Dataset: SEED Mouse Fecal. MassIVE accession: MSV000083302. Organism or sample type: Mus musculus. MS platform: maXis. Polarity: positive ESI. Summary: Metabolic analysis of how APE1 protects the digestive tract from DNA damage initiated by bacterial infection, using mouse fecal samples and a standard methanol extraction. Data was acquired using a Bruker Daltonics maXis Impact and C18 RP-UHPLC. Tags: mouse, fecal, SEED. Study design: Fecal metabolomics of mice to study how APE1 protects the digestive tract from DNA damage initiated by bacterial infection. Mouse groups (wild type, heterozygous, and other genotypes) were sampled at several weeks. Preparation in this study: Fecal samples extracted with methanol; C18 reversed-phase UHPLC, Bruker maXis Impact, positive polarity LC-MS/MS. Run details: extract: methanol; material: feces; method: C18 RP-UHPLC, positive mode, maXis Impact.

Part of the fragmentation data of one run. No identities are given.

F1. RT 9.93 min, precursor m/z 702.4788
117.0927,2
123.0419,3
137.0589,2
175.1337,2
181.0849,2
195.1013,2
255.1225,2
329.1612,2
699.5523,2
702.4769,100

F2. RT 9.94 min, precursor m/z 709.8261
117.0921,89
123.0422,76
137.0583,64
209.0804,66
389.2527,68
396.2465,71
447.2964,100
483.3078,66
512.3282,59
621.4255,59

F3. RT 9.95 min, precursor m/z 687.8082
117.0926,3
123.0428,5
137.0580,3
175.1327,3
197.0804,3
255.1243,3
329.1580,5
685.4393,3
685.5765,5
687.8011,100

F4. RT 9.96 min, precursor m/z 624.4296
393.9761,3
455.9929,2
476.0008,2
477.9953,4
540.0130,12
558.0240,4
622.0361,100
624.4290,16

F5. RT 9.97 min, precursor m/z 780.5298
117.0915,1
123.0432,1
137.0582,1
175.1372,1
181.0858,2
195.1018,1
197.0817,1
237.1122,1
255.1249,1
780.5282,100

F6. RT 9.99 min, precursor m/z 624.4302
393.9755,3
455.9955,2
475.9997,3
477.9961,5
540.0137,13
558.0240,4
622.0379,100
624.4297,17

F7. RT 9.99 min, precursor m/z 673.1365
108.0872,3
117.0929,4
123.0434,3
137.0595,3
181.0856,3
237.1132,3
255.1244,3
329.1622,3
671.4446,15
673.1294,100

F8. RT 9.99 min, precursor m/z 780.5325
115.0770,1
117.0918,1
123.0430,2
137.0596,2
157.1233,1
181.0854,1
195.1020,1
197.0804,1
255.1240,1
780.5306,100

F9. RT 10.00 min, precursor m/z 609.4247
117.0924,2
123.0438,4
137.0595,2
175.1348,2
181.0868,2
197.0815,3
255.1238,3
447.3037,2
505.3422,3
609.4191,100

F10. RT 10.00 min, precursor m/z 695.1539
117.0929,87
123.0439,83
181.0882,62
374.2353,77
389.2534,64
409.2694,68
432.2757,83
447.3007,100
461.2974,77
490.3198,67

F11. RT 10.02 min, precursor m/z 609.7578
123.0443,3
137.0594,2
181.0881,1
195.1024,2
197.0808,2
389.2590,2
447.2990,2
505.3466,2
563.3886,2
609.7552,100

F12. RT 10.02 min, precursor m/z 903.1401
175.1366,1
389.2564,1
447.2972,1
505.3444,2
563.3854,2
621.4285,2
679.4766,2
843.9052,1
901.6291,2
903.1394,100

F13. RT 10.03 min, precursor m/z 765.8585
99.0823,1
117.0931,1
123.0427,2
137.0600,1
181.0869,1
195.1018,1
197.0819,1
255.1234,2
329.1644,1
765.8562,100

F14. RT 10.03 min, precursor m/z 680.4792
117.0923,80
123.0429,100
237.1129,69
389.2585,72
391.2408,65
409.2700,63
438.2874,68
439.2843,73
468.3058,62
497.3280,60

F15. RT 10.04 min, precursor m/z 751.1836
99.0831,2
117.0936,2
123.0431,2
175.1348,1
197.0823,1
255.1251,1
267.1277,1
329.1641,1
449.2806,1
751.1823,100

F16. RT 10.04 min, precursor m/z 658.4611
117.0936,3
123.0435,3
175.1357,3
181.0869,3
209.0812,3
329.1631,2
389.2579,3
447.3007,3
505.3455,2
658.4565,100

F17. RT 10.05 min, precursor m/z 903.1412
447.3021,2
505.3456,1
563.3862,1
621.4297,1
679.4742,2
843.5728,1
843.9052,2
844.2422,2
901.6315,2
903.1403,100

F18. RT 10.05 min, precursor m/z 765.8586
117.0923,1
123.0437,1
133.0878,1
175.1367,1
181.0862,1
197.0830,2
403.2015,2
447.2938,1
737.5227,1
765.8580,100

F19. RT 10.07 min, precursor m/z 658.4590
117.0931,2
123.0442,5
137.0602,2
209.0812,2
295.1546,2
329.1644,2
389.2573,2
505.3430,2
655.5727,2
658.4568,100

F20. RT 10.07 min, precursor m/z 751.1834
115.0771,1
117.0935,1
123.0441,1
137.0597,1
175.1378,2
197.0814,1
418.2630,1
447.2882,1
563.3813,1
751.1822,100

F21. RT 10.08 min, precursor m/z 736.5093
99.0815,1
117.0930,2
123.0430,1
133.0890,1
157.1253,1
175.1347,2
197.0832,1
255.1259,1
329.1655,1
736.5068,100

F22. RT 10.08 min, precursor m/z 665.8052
117.0927,76
123.0436,100
181.0875,74
197.0819,52
209.0834,47
235.1331,48
237.1142,59
329.1627,57
409.2742,46
505.3411,45

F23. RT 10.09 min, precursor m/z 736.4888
115.0744,2
117.0902,2
123.0409,2
137.0556,1
175.1316,1
197.0783,1
255.1198,1
389.2502,1
505.3325,1
736.4872,100

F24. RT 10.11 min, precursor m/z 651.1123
123.0412,31
137.0551,28
175.1307,28
209.0769,26
255.1202,31
329.1538,33
389.2532,29
424.2707,29
447.2888,37
649.4180,100

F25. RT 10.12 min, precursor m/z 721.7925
117.0865,2
123.0364,1
175.1264,1
197.0712,1
447.2810,1
718.9367,2
719.1920,2
719.4406,3
719.6913,2
721.7909,100

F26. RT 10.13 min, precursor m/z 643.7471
123.0370,5
137.0521,3
175.1269,2
181.0765,2
195.0903,2
197.0726,3
209.0703,2
255.1090,2
329.1445,3
643.7449,100

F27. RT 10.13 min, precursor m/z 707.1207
117.0867,2
123.0360,3
137.0521,2
175.1257,2
197.0714,3
211.0861,1
233.1669,2
329.1435,2
563.3536,1
707.1162,100

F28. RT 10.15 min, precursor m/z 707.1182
117.0858,2
123.0367,2
157.1158,1
175.1257,2
197.0716,2
255.1103,1
329.1447,2
447.2767,2
505.3160,1
707.1153,100

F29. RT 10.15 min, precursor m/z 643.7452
117.0861,2
123.0361,2
137.0520,2
181.0758,2
209.0716,2
255.1083,2
329.1457,2
341.1444,2
447.2787,2
643.7439,100

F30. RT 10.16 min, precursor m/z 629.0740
137.0519,3
181.0757,5
197.0709,3
237.1012,3
329.1447,3
447.2770,4
505.3175,3
627.3873,6
627.5060,4
629.0686,100

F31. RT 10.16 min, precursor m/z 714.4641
117.0862,89
123.0370,85
137.0519,100
389.2391,79
403.2351,92
409.2482,85
438.2678,75
461.2727,98
490.2929,90
519.3132,76

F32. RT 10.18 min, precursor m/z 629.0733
123.0373,3
137.0523,2
197.0714,2
329.1459,2
389.2358,2
447.2775,3
505.3170,2
627.3870,4
627.5103,3
629.0711,100

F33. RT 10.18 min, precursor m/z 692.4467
87.0410,2
117.0870,2
123.0364,3
175.1264,2
197.0704,2
329.1438,3
389.2374,2
447.2760,2
505.3156,2
692.4430,100

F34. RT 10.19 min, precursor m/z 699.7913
117.0870,39
123.0370,48
389.2373,37
439.2621,60
447.2763,53
497.3054,45
696.9272,73
697.1802,93
697.4305,100
697.6804,40

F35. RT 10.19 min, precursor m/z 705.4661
117.0872,55
123.0373,59
181.0773,48
329.1430,75
389.2371,48
439.2621,56
563.3590,52
701.7721,93
702.1077,90
702.4413,100

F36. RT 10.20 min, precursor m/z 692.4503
115.0726,1
117.0884,2
123.0388,2
175.1283,1
181.0796,1
329.1489,2
389.2425,1
447.2826,2
505.3230,1
692.4486,100

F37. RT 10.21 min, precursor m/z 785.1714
87.0410,1
117.0886,1
123.0383,2
137.0534,1
157.1179,1
195.0937,1
197.0729,2
209.0710,2
255.1134,1
785.1702,100

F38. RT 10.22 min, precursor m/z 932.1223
447.2827,1
563.3608,2
621.4000,1
679.4434,2
737.4813,2
877.5558,2
877.8887,2
878.2274,1
930.6126,2
932.1210,100

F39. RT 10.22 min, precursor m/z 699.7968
117.0883,78
123.0381,85
410.2471,76
439.2628,85
468.2834,87
497.3089,82
671.3663,93
696.9357,81
697.1869,74
697.4327,100

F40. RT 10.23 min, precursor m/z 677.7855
117.0889,2
123.0399,3
175.1292,2
329.1544,2
447.2845,2
674.9289,7
675.1808,11
675.4321,11
675.6821,5
677.7814,100

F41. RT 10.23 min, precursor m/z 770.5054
99.0792,1
117.0887,2
123.0407,2
175.1305,1
181.0809,1
197.0754,1
563.3583,1
767.2351,1
767.4942,1
770.5048,100

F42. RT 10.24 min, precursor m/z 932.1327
117.0889,1
447.2878,2
563.3704,1
621.4087,2
679.4514,2
737.4921,2
877.5637,1
877.8969,2
878.2390,2
932.1320,100

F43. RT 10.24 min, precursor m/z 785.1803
117.0895,1
123.0396,2
137.0556,1
157.1192,1
197.0750,1
440.2595,1
469.2762,1
679.4461,1
756.1541,1
785.1796,100

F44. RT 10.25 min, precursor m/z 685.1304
123.0396,100
137.0556,77
175.1300,85
255.1154,73
329.1523,84
389.2445,80
417.2579,71
447.2867,93
475.2974,70
504.3208,75

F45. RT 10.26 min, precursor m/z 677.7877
117.0898,1
123.0400,2
329.1538,1
447.2896,2
505.3291,2
674.9336,2
675.1840,4
675.4389,4
675.6855,2
677.7855,100

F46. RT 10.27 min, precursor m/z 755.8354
115.0745,1
117.0902,1
123.0403,1
137.0572,1
175.1306,1
181.0819,1
209.0778,1
271.1129,1
389.2469,1
755.8340,100

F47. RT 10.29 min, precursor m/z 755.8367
99.0789,1
117.0902,2
123.0413,1
137.0562,1
175.1303,1
195.0979,1
447.2929,1
541.3424,1
563.3759,1
755.8353,100

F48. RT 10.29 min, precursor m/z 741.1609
99.0800,1
117.0905,2
123.0398,2
137.0558,1
157.1214,1
175.1316,1
181.0820,1
438.2823,1
505.3334,1
741.1602,100

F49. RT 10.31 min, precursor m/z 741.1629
115.0751,1
117.0913,1
123.0410,1
137.0557,1
175.1323,1
211.0937,1
447.2915,1
679.4574,1
737.4947,1
741.1611,100

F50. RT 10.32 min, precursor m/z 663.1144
123.0403,2
197.0766,2
329.1555,2
375.2333,1
409.2665,1
433.2743,1
438.2835,1
447.2895,1
505.3323,1
663.1122,100

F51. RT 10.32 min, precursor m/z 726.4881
117.0910,2
123.0414,2
137.0575,2
181.0823,2
255.1185,2
722.7153,2
722.9683,3
723.2188,2
723.4710,3
726.4857,100

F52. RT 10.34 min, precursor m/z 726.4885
115.0751,1
117.0906,2
123.0406,2
137.0566,1
175.1325,1
237.1086,1
722.7188,1
722.9690,2
723.2231,2
726.4869,100

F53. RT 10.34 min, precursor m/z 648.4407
123.0414,2
197.0764,3
255.1190,2
329.1567,3
389.2483,2
447.2945,2
467.3066,2
505.3355,2
621.4137,2
648.4376,100

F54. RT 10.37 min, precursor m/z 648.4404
117.0907,2
123.0411,2
329.1570,2
389.2509,2
438.2858,2
447.2920,2
505.3342,2
563.3757,2
621.4180,2
648.4392,100

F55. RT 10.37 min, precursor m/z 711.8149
115.0753,1
117.0903,2
123.0415,2
137.0571,1
181.0830,1
197.0773,1
255.1192,1
447.2939,2
505.3315,1
711.8128,100

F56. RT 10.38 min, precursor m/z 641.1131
123.0415,53
351.2242,53
380.2436,84
389.2518,77
409.2653,85
438.2859,100
447.2927,99
467.3093,62
496.3301,62
505.3361,61

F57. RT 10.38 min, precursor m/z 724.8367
117.0911,50
123.0408,58
447.2914,58
497.3170,61
621.4177,53
721.1436,76
721.4797,100
721.8114,60
722.4669,56
722.7179,48

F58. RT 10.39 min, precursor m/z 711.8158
117.0915,1
123.0416,1
197.0775,1
389.2507,1
409.2665,1
446.2829,1
447.2927,1
563.3761,1
621.4208,1
711.8146,100

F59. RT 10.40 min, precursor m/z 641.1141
117.0907,49
380.2450,98
389.2502,64
409.2664,92
438.2879,90
447.2927,100
467.3078,66
496.3291,69
505.3338,54
525.3472,47

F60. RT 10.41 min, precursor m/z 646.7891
329.1569,83
389.2505,90
409.2680,66
438.2880,55
447.2919,100
467.3091,68
496.3281,73
505.3364,68
563.3785,65
621.4210,81

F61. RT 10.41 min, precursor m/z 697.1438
117.0915,1
123.0408,3
137.0568,1
175.1322,2
197.0780,1
209.0775,1
329.1580,1
424.2757,1
447.2928,1
697.1388,100

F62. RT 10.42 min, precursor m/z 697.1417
117.0916,2
123.0421,2
175.1331,2
197.0793,2
209.0803,1
424.2721,1
447.2942,2
621.4181,1
679.4637,1
697.1401,100

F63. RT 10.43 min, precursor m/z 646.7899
255.1208,61
329.1589,95
389.2530,80
409.2668,75
438.2889,59
447.2920,100
505.3345,76
525.3491,57
563.3788,59
621.4199,72

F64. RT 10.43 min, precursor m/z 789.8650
117.0903,1
123.0421,1
137.0574,1
175.1313,1
181.0840,1
197.0786,1
209.0793,1
255.1192,1
403.1908,1
789.8644,100

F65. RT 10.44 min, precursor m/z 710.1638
197.0791,84
389.2529,81
417.2622,77
447.2929,82
475.3082,91
504.3275,100
505.3372,80
706.4752,91
706.8080,94
707.1432,96

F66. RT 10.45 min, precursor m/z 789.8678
99.0810,1
117.0912,2
123.0422,2
197.0792,1
255.1216,1
447.2843,1
505.3250,1
563.3775,1
621.4106,1
789.8654,100

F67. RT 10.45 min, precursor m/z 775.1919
87.0441,1
117.0907,1
123.0431,1
137.0589,1
195.1006,1
197.0802,1
209.0808,1
255.1206,1
773.3885,1
775.1901,100

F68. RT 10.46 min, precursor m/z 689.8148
117.0916,82
123.0415,84
329.1578,87
395.2520,67
409.2691,81
424.2730,94
438.2899,71
453.2960,100
482.3157,87
511.3369,77

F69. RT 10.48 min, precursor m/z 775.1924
115.0761,1
117.0916,1
123.0426,1
175.1344,1
197.0806,1
209.0791,1
255.1235,1
483.3066,1
737.5019,1
775.1926,100

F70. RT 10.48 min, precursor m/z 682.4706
123.0423,3
137.0575,2
181.0849,3
197.0805,2
211.0944,2
329.1578,2
678.9493,4
679.1990,4
679.4539,4
682.4669,100

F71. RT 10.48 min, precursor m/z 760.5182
115.0769,1
117.0912,1
123.0428,1
137.0582,1
197.0793,1
237.1127,1
329.1589,1
385.1846,1
758.9978,2
760.5164,100

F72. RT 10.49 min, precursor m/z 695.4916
123.0418,100
181.0849,63
186.1246,67
197.0801,69
419.2618,62
447.2950,74
453.2951,77
482.3138,80
511.3377,74
621.4202,60

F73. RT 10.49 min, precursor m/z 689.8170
123.0421,92
137.0584,44
181.0840,49
197.0804,52
209.0803,43
329.1585,100
447.2989,46
453.2936,58
482.3139,51
687.5856,60

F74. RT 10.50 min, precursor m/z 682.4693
117.0918,2
123.0428,2
175.1348,2
255.1231,1
329.1595,1
447.2984,1
678.9495,2
679.2004,1
679.4515,2
682.4689,100

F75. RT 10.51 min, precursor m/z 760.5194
117.0915,1
123.0429,1
137.0583,1
175.1344,1
181.0859,1
237.1113,1
329.1592,1
385.1864,1
461.2899,1
760.5179,100

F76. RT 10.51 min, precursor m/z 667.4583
137.0593,3
181.0851,2
197.0806,2
329.1566,2
409.2722,2
438.2895,2
447.2950,2
467.3121,2
621.4214,2
667.4569,100

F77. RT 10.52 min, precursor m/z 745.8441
117.0911,1
123.0424,1
137.0577,1
175.1342,1
181.0841,1
197.0794,2
255.1229,1
387.2018,1
743.6088,1
745.8429,100

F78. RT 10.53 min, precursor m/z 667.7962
117.0924,2
123.0433,2
175.1328,2
181.0849,2
197.0803,2
438.2925,2
447.2958,2
467.3124,2
563.3815,2
667.7945,100

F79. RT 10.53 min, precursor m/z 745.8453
117.0928,1
123.0422,2
137.0569,2
175.1338,1
195.1034,1
197.0789,1
329.1619,1
447.2943,1
743.6221,1
745.8442,100

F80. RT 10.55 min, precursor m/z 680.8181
123.0426,44
181.0862,36
409.2719,46
438.2924,44
447.2992,42
621.4270,37
678.4554,89
678.7008,100
678.9490,84
679.1998,58

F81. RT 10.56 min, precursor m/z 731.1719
117.0924,2
123.0435,3
137.0582,2
209.0807,1
255.1218,2
329.1599,1
682.4669,1
728.6371,1
729.6399,1
731.1702,100

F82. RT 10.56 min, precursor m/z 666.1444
117.0928,74
380.2503,71
389.2567,76
409.2700,96
438.2910,89
447.2981,100
467.3130,72
505.3414,84
563.3815,75
621.4233,65

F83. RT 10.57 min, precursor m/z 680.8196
123.0426,73
137.0582,56
197.0811,100
402.2609,54
489.3290,57
496.3373,53
678.4474,88
678.7027,78
678.9545,57
679.2052,53

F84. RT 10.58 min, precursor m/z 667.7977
117.0929,1
389.2567,1
409.2713,2
438.2947,1
447.2987,2
467.3141,2
505.3405,1
563.3851,1
621.4267,2
667.7971,100

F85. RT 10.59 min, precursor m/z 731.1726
117.0920,1
123.0433,2
181.0848,1
195.1031,1
389.2554,1
446.2928,1
447.2989,1
475.3133,1
504.3338,1
731.1717,100

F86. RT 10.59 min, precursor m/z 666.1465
117.0925,67
380.2500,55
389.2570,76
409.2730,69
438.2926,100
447.2986,73
496.3355,57
505.3416,57
563.3815,58
621.4235,70

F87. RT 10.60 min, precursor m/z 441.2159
123.0438,100
181.0869,70
193.0872,58
195.1009,52
197.0806,37
223.0969,49
235.1334,46
237.1126,59
255.1243,47
295.1564,39

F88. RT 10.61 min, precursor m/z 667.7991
389.2575,1
409.2745,2
438.2954,2
447.2994,2
467.3170,1
496.3362,1
505.3423,1
563.3848,1
621.4279,1
667.7984,100

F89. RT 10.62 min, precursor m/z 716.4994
117.0933,2
123.0441,2
175.1357,2
209.0831,1
211.0977,1
389.2564,1
668.1360,1
679.4689,1
714.9786,5
716.4976,100

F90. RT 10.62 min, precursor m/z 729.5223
123.0428,57
181.0860,48
237.1128,51
329.1620,46
389.2595,57
447.2992,44
725.8301,63
726.1646,57
726.4890,100
727.6293,65

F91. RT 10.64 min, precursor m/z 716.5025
123.0438,1
137.0603,1
181.0871,1
329.1649,1
447.3027,1
453.3011,1
467.3170,1
621.4301,1
714.9838,2
716.5010,100

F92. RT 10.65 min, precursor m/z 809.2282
117.0943,1
123.0434,1
197.0819,1
223.0989,1
255.1248,1
271.1224,1
447.2944,1
621.4232,1
807.0375,1
809.2270,100

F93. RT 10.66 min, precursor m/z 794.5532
99.0828,1
117.0945,1
123.0446,1
137.0595,1
157.1253,1
181.0880,1
197.0832,1
237.1167,1
403.2050,1
794.5513,100

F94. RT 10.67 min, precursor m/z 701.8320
123.0443,4
137.0610,3
181.0883,3
197.0832,3
223.0975,3
255.1261,4
329.1651,3
385.1932,3
699.6080,3
701.8287,100

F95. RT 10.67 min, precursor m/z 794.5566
123.0446,1
137.0619,1
175.1386,1
197.0851,1
211.0990,1
255.1252,1
311.1546,1
467.3097,1
483.3153,1
794.5560,100

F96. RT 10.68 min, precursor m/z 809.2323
123.0449,1
157.1250,1
175.1379,1
197.0827,1
211.0986,1
447.2846,1
505.3311,1
534.3548,1
563.3809,1
809.2318,100

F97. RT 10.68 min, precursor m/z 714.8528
123.0457,100
137.0598,61
197.0844,52
255.1264,56
366.2384,52
395.2608,65
424.2817,55
453.3065,68
482.3299,71
679.4839,54

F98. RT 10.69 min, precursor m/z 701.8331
117.0946,2
123.0452,3
137.0615,1
181.0886,2
197.0848,2
237.1181,1
255.1272,2
329.1669,2
447.3073,1
701.8311,100

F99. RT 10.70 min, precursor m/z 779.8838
117.0941,1
123.0450,1
137.0604,1
181.0880,1
197.0834,1
237.1158,1
255.1285,1
417.2761,1
490.3256,1
779.8829,100

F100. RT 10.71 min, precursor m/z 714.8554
123.0451,100
137.0616,78
181.0887,78
197.0848,64
223.1009,60
237.1178,58
255.1284,60
329.1664,66
424.2852,61
453.3057,70

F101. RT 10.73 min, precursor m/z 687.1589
117.0941,2
123.0452,2
329.1669,2
409.2802,2
438.3011,2
447.3078,2
679.4835,2
685.4640,2
685.6003,2
687.1570,100

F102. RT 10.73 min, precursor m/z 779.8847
117.0944,1
123.0464,1
181.0888,1
380.2610,1
432.2844,1
461.3059,1
490.3319,1
519.3531,1
737.5289,1
779.8848,100

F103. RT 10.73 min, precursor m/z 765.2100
117.0947,1
123.0455,1
197.0837,1
329.1661,1
762.5199,2
762.7744,3
763.0168,2
763.2727,2
763.5229,1
765.2087,100

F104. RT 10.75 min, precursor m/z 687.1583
123.0454,1
409.2795,2
438.3029,2
447.3107,2
467.3221,1
496.3487,1
505.3526,1
563.3957,1
679.4821,2
687.1580,100

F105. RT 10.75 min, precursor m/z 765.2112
117.0952,1
181.0885,1
195.1056,1
197.0850,1
403.2101,1
439.2951,1
497.3371,1
762.7747,1
763.0266,1
765.2095,100

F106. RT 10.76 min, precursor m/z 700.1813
123.0461,100
197.0843,76
329.1693,54
389.2645,57
447.3062,61
489.3367,55
621.4423,66
679.4819,65
697.6645,93
698.6510,58

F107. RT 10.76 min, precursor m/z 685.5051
123.0467,43
389.2654,46
409.2799,63
438.3035,46
447.3101,54
467.3250,60
496.3458,44
679.4833,46
682.2252,65
682.4738,100

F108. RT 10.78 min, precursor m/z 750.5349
123.0454,2
137.0620,2
181.0892,1
197.0851,2
255.1309,1
329.1679,1
446.2976,1
701.5070,1
702.1704,1
750.5333,100

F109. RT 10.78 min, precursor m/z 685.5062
380.2586,79
389.2626,83
409.2827,78
438.3028,91
447.3069,86
467.3254,97
621.4370,77
679.4852,100
682.2203,84
682.4724,97

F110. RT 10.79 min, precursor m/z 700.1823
123.0457,87
137.0618,62
197.0855,65
209.0841,59
329.1698,55
696.7310,100
696.9868,67
697.2306,82
697.6628,77
698.6691,57

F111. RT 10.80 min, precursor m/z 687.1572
389.2642,1
409.2789,1
438.3009,1
447.3073,1
467.3215,1
496.3442,1
505.3498,1
621.4387,1
679.4821,1
687.1567,100

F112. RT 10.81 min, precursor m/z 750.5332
123.0450,1
175.1382,1
329.1674,1
446.2999,1
447.3065,1
504.3419,1
505.3487,1
679.4781,1
737.5259,1
750.5325,100

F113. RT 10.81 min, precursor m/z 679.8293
117.0937,52
313.2066,45
380.2588,66
389.2635,66
409.2786,75
438.3017,100
447.3074,69
467.3220,93
467.8252,49
496.3458,76

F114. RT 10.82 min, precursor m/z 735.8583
117.0954,1
123.0447,2
137.0610,2
197.0832,1
329.1684,2
438.3017,1
686.8215,2
687.1591,4
687.4946,4
735.8561,100

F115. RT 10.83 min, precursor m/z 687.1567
389.2628,1
409.2810,2
438.3021,2
447.3079,2
467.3253,2
505.3509,1
621.4375,1
679.4815,1
685.4663,1
687.1568,100

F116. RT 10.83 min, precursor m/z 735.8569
117.0943,1
123.0457,1
137.0610,1
197.0834,1
329.1661,1
505.3494,1
686.8201,2
687.1550,4
687.4946,2
735.8568,100

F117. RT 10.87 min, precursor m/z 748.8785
123.0446,74
137.0613,98
195.1053,67
197.0840,79
209.0842,78
329.1685,71
409.2810,76
417.2751,100
447.3054,94
679.4799,87

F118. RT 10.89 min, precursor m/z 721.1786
181.0882,2
195.1049,2
255.1269,2
329.1688,2
718.4899,3
718.7424,4
718.9924,7
719.2410,4
719.4916,2
721.1775,100
